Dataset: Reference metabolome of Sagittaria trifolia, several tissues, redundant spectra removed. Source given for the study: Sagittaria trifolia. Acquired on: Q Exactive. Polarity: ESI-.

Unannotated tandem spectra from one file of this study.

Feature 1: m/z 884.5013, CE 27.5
LARGE (> 20 %): [61.9883]

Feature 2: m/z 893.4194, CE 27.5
LARGE (> 20 %): [119.0503; 145.0296; 203.0350; 277.0353]
MEDIUM (5–20 %): [147.0451; 163.0400; 175.0402; 215.0349]
SMALL (≤ 5 %): [72.9931; 87.0087; 112.9881; 117.0346; 161.0606; 233.0450; 259.0249]

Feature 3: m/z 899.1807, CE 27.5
LARGE (> 20 %): [283.0611; 311.0562; 341.0666; 431.0981]
MEDIUM (5–20 %): [269.0453; 281.0453]
SMALL (≤ 5 %): [323.0558; 432.1022]

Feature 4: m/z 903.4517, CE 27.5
LARGE (> 20 %): [197.1183; 209.1182; 305.1771; 307.1908; 323.1874; 325.2016; 541.2650; 543.2814; 831.4513; 849.4703; 867.4702; 903.4525]
MEDIUM (5–20 %): [68.9626; 71.0137; 108.9341; 171.1022; 225.1131; 277.1811; 287.1631; 438.9454; 524.8947; 633.6458; 668.1315; 776.5095; 798.4043]

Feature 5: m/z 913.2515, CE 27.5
LARGE (> 20 %): [298.0482; 593.1511]
MEDIUM (5–20 %): [285.0402; 297.0403; 299.0547; 309.0404; 327.0509; 357.0613; 447.0926; 473.1090; 594.1537]
SMALL (≤ 5 %): [133.0296; 339.0509; 429.0811]

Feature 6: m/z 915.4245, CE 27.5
LARGE (> 20 %): [271.0248; 300.0276; 463.0883]
MEDIUM (5–20 %): [243.0297; 301.0352]
SMALL (≤ 5 %): [151.0036; 255.0300]

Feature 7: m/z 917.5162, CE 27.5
LARGE (> 20 %): [255.2328; 483.2726]
MEDIUM (5–20 %): [78.9590; 152.9959]

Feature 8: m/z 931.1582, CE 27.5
LARGE (> 20 %): [135.0452; 149.0091; 179.0349; 293.0303; 311.0407]
MEDIUM (5–20 %): [87.0088; 112.9881; 161.0245; 163.0401; 219.0297]
SMALL (≤ 5 %): [72.9931; 119.0502; 133.0296; 134.0374; 473.0729]

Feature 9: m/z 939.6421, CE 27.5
LARGE (> 20 %): [939.6420]
SMALL (≤ 5 %): [83.0504; 225.1612; 437.2733; 451.3278; 546.4722; 656.5432; 903.6699]

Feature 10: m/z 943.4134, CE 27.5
LARGE (> 20 %): [551.1924; 627.2095]
MEDIUM (5–20 %): [495.1669]
SMALL (≤ 5 %): [481.1502]

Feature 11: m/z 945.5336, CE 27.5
LARGE (> 20 %): [78.9591; 152.9958; 431.2203]
MEDIUM (5–20 %): [96.9696]
SMALL (≤ 5 %): [171.0067]

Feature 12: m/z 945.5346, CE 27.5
LARGE (> 20 %): [78.9590; 152.9958; 431.2201]
MEDIUM (5–20 %): [96.9696]
SMALL (≤ 5 %): [171.0063]

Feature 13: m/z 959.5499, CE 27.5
LARGE (> 20 %): [277.2171; 445.2358]
MEDIUM (5–20 %): [78.9590]
SMALL (≤ 5 %): [110.9852; 185.0219]

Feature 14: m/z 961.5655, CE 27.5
LARGE (> 20 %): [277.2172; 445.2358]
MEDIUM (5–20 %): [78.9590]
SMALL (≤ 5 %): [110.9854; 185.0220]

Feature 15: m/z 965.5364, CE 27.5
LARGE (> 20 %): [78.9590; 152.9959; 245.0430; 255.2329; 481.2572; 483.2722]
MEDIUM (5–20 %): [171.0063; 253.2171; 482.2596]
SMALL (≤ 5 %): [227.0323]

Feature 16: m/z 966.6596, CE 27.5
LARGE (> 20 %): [906.6754; 966.6599]
MEDIUM (5–20 %): [905.6736]
SMALL (≤ 5 %): [81.0348; 83.0501]

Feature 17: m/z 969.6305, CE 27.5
LARGE (> 20 %): [301.2172]
MEDIUM (5–20 %): [171.1026; 277.2170]

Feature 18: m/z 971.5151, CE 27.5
LARGE (> 20 %): [277.2172; 474.2623]
MEDIUM (5–20 %): [78.9590; 971.5118]
SMALL (≤ 5 %): [140.0122; 214.0487]

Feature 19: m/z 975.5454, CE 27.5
LARGE (> 20 %): [279.2329; 476.2781]
MEDIUM (5–20 %): [78.9591; 975.5435]
SMALL (≤ 5 %): [214.0485]

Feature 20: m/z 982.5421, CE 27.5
LARGE (> 20 %): [277.2171; 505.2572]
MEDIUM (5–20 %): [78.9590; 152.9958]
SMALL (≤ 5 %): [476.2783]

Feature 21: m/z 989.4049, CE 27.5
LARGE (> 20 %): [217.0721; 255.2327; 285.1348; 301.1658; 483.2730; 989.3983]
MEDIUM (5–20 %): [78.9591; 134.9937; 152.9960; 161.0638]
SMALL (≤ 5 %): [203.0558; 526.1469]

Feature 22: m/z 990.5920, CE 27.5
LARGE (> 20 %): [279.2328; 476.2781]
MEDIUM (5–20 %): [78.9590]

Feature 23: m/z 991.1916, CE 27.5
LARGE (> 20 %): [314.0434; 477.1039]
MEDIUM (5–20 %): [243.0298; 257.0456; 271.0249; 285.0406; 299.0200; 315.0509]
SMALL (≤ 5 %): [270.0173; 300.0278]

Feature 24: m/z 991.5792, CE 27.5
LARGE (> 20 %): [277.2171; 474.2622]
MEDIUM (5–20 %): [78.9591]
SMALL (≤ 5 %): [214.0485]

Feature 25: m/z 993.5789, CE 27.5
LARGE (> 20 %): [271.2067; 315.1963]

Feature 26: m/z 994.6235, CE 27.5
LARGE (> 20 %): [281.2485; 478.2938]
SMALL (≤ 5 %): [78.9591]

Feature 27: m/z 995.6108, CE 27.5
LARGE (> 20 %): [279.2329; 476.2782]
MEDIUM (5–20 %): [78.9591]

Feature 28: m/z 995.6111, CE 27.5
LARGE (> 20 %): [78.9591; 279.2329; 476.2781]
MEDIUM (5–20 %): [140.0119; 196.0380]
